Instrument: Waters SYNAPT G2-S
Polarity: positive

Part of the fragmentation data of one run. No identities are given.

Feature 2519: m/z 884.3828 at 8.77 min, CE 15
869.8123 100
698.4666 76
850.4763 76
882.8182 70
120.0812 62
878.8447 59
86.0973 57
859.3895 54
70.0651 54
129.1015 53
834.0611 52
778.1841 52
656.1420 51
802.0525 51
850.1228 49
805.4171 47
839.1168 45
84.0803 44
819.2780 44
136.0750 44
754.4160 43
838.6594 42
868.5588 41
784.4946 41
857.5625 41
841.8350 41
873.8348 41
800.6923 41

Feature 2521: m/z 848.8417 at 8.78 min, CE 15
841.2388 100
51.8977 81
182.9288 75
134.0578 74
120.0813 65
133.9111 65
134.0672 63
826.5186 63
151.1918 63
844.1065 61
555.6933 57
54.0332 56
64.9088 56
827.7259 51
761.2194 51
151.0560 50
57.0249 49
86.0960 48
89.0149 48
72.0199 47
129.1019 45
111.9535 45
821.9670 44
136.0762 43
272.9073 43
81.0243 42
55.9634 42
99.8884 42

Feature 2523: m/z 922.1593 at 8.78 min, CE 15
437.1792 100
916.8596 83
867.2277 77
86.0959 63
879.3637 62
896.2551 61
888.4177 58
883.4618 58
917.8352 56
120.0815 48
830.6104 48
766.8580 47
129.1021 47
888.7499 47
882.7139 46
846.8111 46
893.9570 46
915.7375 45
910.0518 45
843.0361 44
838.1859 43
806.2138 42
907.9440 41
867.2485 40
783.2397 40
797.0149 39
84.0810 39
784.2237 38

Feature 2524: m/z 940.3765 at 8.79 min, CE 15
935.9677 100
940.3657 88
913.5232 81
909.7934 78
934.3702 69
920.3071 68
745.3030 65
120.0797 56
815.5435 53
922.2427 52
916.4128 49
855.2996 43
905.6917 43
901.1607 42
886.6190 42
933.3083 42
891.7126 41
782.4254 40
855.7390 38
937.3293 37
897.4252 36
930.6382 35
932.8237 35
84.0801 34
904.6534 34
887.9079 34
853.6985 33
917.3488 33

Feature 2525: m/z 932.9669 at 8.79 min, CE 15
930.5326 100
917.8695 91
129.1025 90
86.0962 89
70.0656 88
890.4810 84
120.0807 82
915.5509 81
909.1969 75
886.8486 73
930.3740 68
910.1179 66
881.8307 65
925.9559 65
834.3815 64
908.0952 63
757.9368 62
878.6154 62
136.0755 60
860.5400 60
888.2273 60
806.8095 58
812.0887 56
844.0467 55
831.3677 55
746.6347 54
893.4802 54
707.0030 53

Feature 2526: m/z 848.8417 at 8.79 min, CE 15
120.0800 100
826.8304 85
835.3745 75
845.9017 70
86.0965 70
841.7206 54
810.2087 53
84.0808 42
840.6840 42
752.0786 42
110.0707 42
836.2510 40
835.4824 40
832.9597 40
781.4736 40
731.3649 39
825.1804 38
794.7725 37
835.1257 37
830.8549 37
791.3842 36
722.9858 35
794.1843 35
70.0649 34
838.3713 34
841.2707 33
691.6608 32
836.9850 31

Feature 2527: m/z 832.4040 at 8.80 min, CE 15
826.6458 100
120.0814 81
803.3887 75
829.6035 68
86.0972 68
84.0810 65
129.1022 63
136.0756 60
828.2311 55
675.2709 54
788.0457 54
760.0593 53
828.6821 52
819.9493 49
689.3669 47
814.2944 47
810.0597 46
785.9224 45
813.9109 42
798.2654 42
159.0913 41
822.9256 39
794.9399 38
110.0724 38
769.3972 37
774.9420 37
669.6575 37
641.4256 36

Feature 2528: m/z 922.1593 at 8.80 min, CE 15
896.0919 100
905.6641 81
70.0657 80
891.7375 74
912.4716 74
120.0811 69
777.8211 66
843.6620 63
919.1669 61
914.9666 61
839.9166 59
798.2251 58
897.4709 57
847.3928 55
787.0262 55
915.6914 54
880.8900 54
830.0314 52
890.2493 52
906.1242 52
129.1018 52
919.4906 51
810.3521 51
815.9238 50
920.1208 49
849.5890 49
86.0960 48
863.5700 47

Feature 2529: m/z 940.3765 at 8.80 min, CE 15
781.8921 100
937.4078 96
934.8942 86
917.7068 84
120.0815 77
129.1015 76
767.2789 73
904.0322 72
929.7197 68
878.4099 68
832.2235 66
936.4237 66
934.5068 63
781.3864 60
742.6016 59
922.7285 58
840.5668 56
938.3848 55
922.6323 54
848.8760 54
787.5968 53
861.6167 53
814.4179 53
780.5652 52
882.6618 52
915.2158 49
938.4196 48
934.0818 48

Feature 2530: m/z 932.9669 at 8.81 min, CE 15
910.5814 100
917.0857 97
931.1486 80
754.8251 75
86.0960 68
911.7156 60
129.1015 59
704.1340 56
918.8091 56
136.0761 52
929.1463 52
803.8708 51
929.4645 50
159.0900 50
926.6317 49
794.7173 48
734.9736 46
923.9573 44
756.5686 44
893.2897 44
828.3391 44
879.8727 44
882.2617 44
843.7213 43
917.4186 43
929.8192 43
839.4379 42
848.3375 42

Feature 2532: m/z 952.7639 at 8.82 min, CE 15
927.7312 100
823.2810 87
297.0715 85
897.7319 81
918.2859 81
70.9748 78
945.3921 77
395.4546 76
925.1198 75
885.6564 75
114.0422 73
813.1212 72
80.0533 71
844.8881 71
864.8782 70
92.0793 70
78.9628 69
890.2099 69
103.1320 67
855.1212 64
917.3788 63
796.4393 62
134.9828 62
246.9015 61
172.1892 61
904.1461 58
73.0540 58
211.0428 57

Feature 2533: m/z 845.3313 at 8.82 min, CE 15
120.0811 100
129.1016 92
836.8719 89
86.0964 82
70.0653 79
746.7117 77
759.4758 73
806.7171 56
816.8817 55
136.0750 54
631.9426 51
843.4644 51
834.4066 48
777.7603 48
84.0808 43
110.0447 41
820.7633 41
743.3740 41
841.4481 40
832.1542 39
710.7946 39
819.5580 38
837.1741 36
777.5909 35
842.4501 35
790.2640 34
813.9520 32
786.7472 32

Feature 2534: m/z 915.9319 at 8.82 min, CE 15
893.0490 100
914.3130 81
911.0443 76
891.7498 75
120.0812 71
843.9519 70
773.8628 69
136.0765 67
913.4508 65
874.1534 57
805.3094 57
896.7020 56
770.8503 55
894.1863 52
886.4696 52
815.3128 51
890.5395 50
809.8109 50
904.1013 49
872.8976 49
871.5988 49
852.7537 47
813.5405 47
892.8418 47
86.0964 46
738.1993 45
914.2274 44
909.0991 41

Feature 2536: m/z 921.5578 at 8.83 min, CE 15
850.9116 100
859.1652 79
919.9148 74
837.1133 74
836.7573 74
856.0225 57
120.0811 57
86.0958 54
917.3326 51
136.0750 50
822.4984 49
129.1007 49
867.5271 49
858.3328 46
879.3643 46
842.5578 44
866.3414 43
807.0144 43
876.9012 43
913.9888 43
906.3350 42
802.8455 42
851.9553 41
917.7173 41
865.9500 41
896.8779 41
915.4090 40
853.6263 40

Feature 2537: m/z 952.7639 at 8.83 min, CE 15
950.7477 100
950.5920 59
927.6040 59
948.7285 56
898.6442 54
913.9520 53
129.1019 49
120.0798 47
134.8458 44
935.3572 43
938.1486 43
913.7759 41
946.2856 41
925.8331 38
86.0972 37
941.8367 37
136.0760 36
857.5739 36
944.9957 33
910.3875 31
717.0676 31
766.8826 30
930.6832 30
924.4369 30
925.9750 29
922.1265 29
929.4371 28
942.6184 28

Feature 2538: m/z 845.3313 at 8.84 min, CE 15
120.0803 100
129.1017 90
761.6868 78
86.0958 65
84.0812 65
662.4496 60
170.1393 59
816.5169 51
136.0754 50
779.1219 50
701.2131 49
809.4689 48
815.2131 48
823.9041 47
797.6323 46
838.5728 45
623.1234 44
715.8785 44
70.0639 43
733.9799 42
72.0803 41
810.6270 40
110.0708 40
804.6732 38
745.7252 37
754.7305 37
821.2829 37
823.9990 37

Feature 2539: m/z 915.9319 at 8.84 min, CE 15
816.8755 100
908.1330 100
912.0772 84
120.0797 83
835.1692 81
913.6948 81
903.4614 77
907.2958 74
876.5955 74
908.3270 73
914.3865 73
86.0964 71
735.9110 70
823.8590 67
739.4073 65
773.5505 64
882.8185 63
136.0751 63
871.3538 63
906.1846 62
908.2975 60
876.5206 59
891.4508 56
843.5065 54
804.1425 52
880.7097 52
843.5997 52
702.4765 50

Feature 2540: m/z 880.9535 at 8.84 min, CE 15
846.1016 100
845.1167 73
878.8094 69
129.1020 65
760.3967 62
795.7339 59
863.0164 58
827.0072 57
760.6982 56
807.2054 56
86.0961 56
858.6334 56
120.0807 51
770.2974 47
865.8599 45
84.0801 44
740.2552 41
765.9031 41
856.1185 38
800.2676 38
878.7115 36
792.2385 36
759.0195 35
787.2808 35
879.2164 35
813.7957 35
784.6950 34
786.5653 33

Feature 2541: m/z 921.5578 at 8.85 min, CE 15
816.3531 100
120.0802 87
893.2603 87
822.9322 85
886.2174 85
915.5234 71
734.5389 69
86.0963 63
883.8701 56
793.3576 52
905.7549 51
884.0976 50
840.9092 49
828.1035 46
806.7289 45
780.3237 45
856.6806 44
907.1263 43
911.2502 42
809.7065 42
915.6494 42
853.4987 41
892.4548 40
896.1373 40
850.3154 40
911.5894 39
874.6738 39
907.6403 39

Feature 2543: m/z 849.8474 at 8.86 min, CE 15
832.0641 100
739.3340 89
71.9040 57
844.7968 56
711.9402 55
143.0741 55
76.8960 55
842.7481 55
794.4067 54
50.9594 54
50.9779 53
277.8653 53
86.0970 51
809.1793 50
848.0162 50
829.3489 48
807.2690 48
85.9888 48
805.3191 47
64.0283 46
72.0168 45
86.9982 43
56.0628 42
68.0498 42
748.2176 42
73.9881 41
56.9091 40
64.9950 40

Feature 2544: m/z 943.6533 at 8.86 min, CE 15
760.5935 100
941.0819 98
753.0640 83
364.9098 79
199.7765 75
851.9415 73
935.3821 73
894.8919 68
941.9915 67
136.0749 65
845.8141 63
920.9820 63
804.9106 62
790.8541 60
918.0682 60
802.4726 59
905.6596 58
941.0195 56
816.4067 55
937.2780 54
791.1487 53
902.9913 52
907.1515 51
129.1016 50
86.0957 50
787.2133 47
918.5706 46
914.3558 45

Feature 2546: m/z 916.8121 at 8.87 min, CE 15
120.0820 100
870.4995 92
86.0964 83
903.3087 82
890.7935 81
914.0396 79
911.4772 78
908.1602 77
853.3647 64
136.0748 64
878.1349 61
851.4602 58
905.1598 56
906.8638 55
837.0246 55
892.6143 55
873.1169 54
855.3999 51
874.7805 49
914.3329 49
905.8709 46
912.2433 45
913.3450 44
848.3560 43
882.8309 42
129.1028 42
912.7241 42
844.0469 42

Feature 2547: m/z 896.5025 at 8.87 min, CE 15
845.1891 100
129.1012 98
773.2572 77
849.2198 75
887.0046 72
883.9735 72
785.4838 71
830.5464 71
894.6732 68
84.0808 68
873.9029 68
120.0804 66
835.4728 61
788.9063 59
829.1755 57
86.0969 56
719.3979 55
774.4387 54
883.8944 54
759.9810 53
863.2402 51
854.6485 48
887.0739 48
70.0648 47
889.2397 46
881.9542 46
893.7025 44
803.5656 43

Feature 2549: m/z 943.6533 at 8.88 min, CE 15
889.9095 100
810.4539 87
935.7068 81
886.4711 75
933.7878 73
886.0970 71
937.3387 63
918.2498 57
883.8048 56
908.3828 55
912.6867 54
895.9218 52
849.3441 51
867.7947 50
863.0290 50
746.7835 49
817.7414 47
842.4655 47
935.3456 47
856.5919 47
894.2511 46
86.0967 46
928.0273 46
908.2744 45
789.4751 44
874.6102 43
136.0768 42
889.3757 42

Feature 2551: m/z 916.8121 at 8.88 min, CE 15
879.9548 100
309.1798 100
904.8674 88
828.2888 86
908.2610 77
902.1549 65
86.0962 63
905.5828 63
129.1018 63
823.6830 60
839.7565 60
120.0803 57
881.0385 57
866.3938 48
136.0759 46
881.6766 44
854.3564 43
758.5376 42
893.8919 39
880.1988 39
880.8097 39
807.9770 37
839.2876 37
912.6890 36
914.7072 36
673.0614 36
902.4607 36
878.3428 36

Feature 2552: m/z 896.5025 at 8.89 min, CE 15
858.9629 100
892.2469 66
70.0653 64
136.0752 63
887.7153 58
748.7740 57
86.0963 52
855.6646 52
893.4675 50
129.1010 47
860.6459 45
890.7473 45
852.6707 42
877.1253 41
885.5183 41
813.8651 41
867.3912 38
822.2664 36
833.2258 36
880.0497 36
843.9533 35
852.0675 34
881.0599 33
890.3403 33
777.7418 33
881.1216 33
838.6609 32
842.6348 32

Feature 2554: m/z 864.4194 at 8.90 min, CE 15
267.7067 100
77.9591 83
108.1274 72
802.8538 71
430.2465 68
759.3333 64
99.9684 61
127.1629 60
825.3235 56
73.0253 54
860.3572 53
63.9732 53
833.2294 53
120.0808 53
107.0934 51
811.4819 51
129.0663 51
801.4549 51
841.8971 51
74.9863 50
55.0784 50
142.8258 48
153.1635 46
836.4017 45
110.9027 45
85.1066 44
129.1026 44
84.0804 44

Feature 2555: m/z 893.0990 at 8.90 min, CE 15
120.0806 100
872.7795 96
129.1018 82
826.3768 81
865.3295 74
84.0807 68
136.0759 58
865.5674 53
86.0962 52
844.0232 49
855.5854 48
835.6065 46
874.7180 46
850.5259 46
870.2065 45
866.8763 44
864.5773 44
874.1308 44
798.2036 44
808.9402 44
881.4875 42
879.0040 41
776.4028 40
860.7950 39
804.5887 39
824.4926 39
849.6686 38
877.4475 38

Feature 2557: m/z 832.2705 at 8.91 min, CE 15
129.1028 100
786.9376 83
120.0815 83
820.0305 78
136.0766 75
829.9086 74
812.9487 73
735.3896 65
814.2516 63
655.0715 61
110.0719 59
822.1221 59
825.2729 59
84.0814 58
70.0652 55
589.6077 52
717.3871 49
804.7375 49
159.0915 48
738.6141 47
830.5913 47
84.0445 44
822.6144 42
755.9041 41
823.3237 40
801.9567 40
700.4909 39
809.4139 39

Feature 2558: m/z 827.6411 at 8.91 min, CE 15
120.0815 100
129.1018 91
818.7917 79
86.0969 68
824.9788 62
822.0410 56
803.3059 53
787.6998 53
136.0763 52
812.4146 50
747.7126 49
815.2545 46
806.1342 45
808.0544 45
84.0801 44
788.4752 44
806.7385 44
708.9315 42
70.0650 42
760.8489 41
783.5567 40
713.8098 38
767.9671 38
737.7979 38
752.9357 38
813.3156 37
807.5804 37
725.6663 36
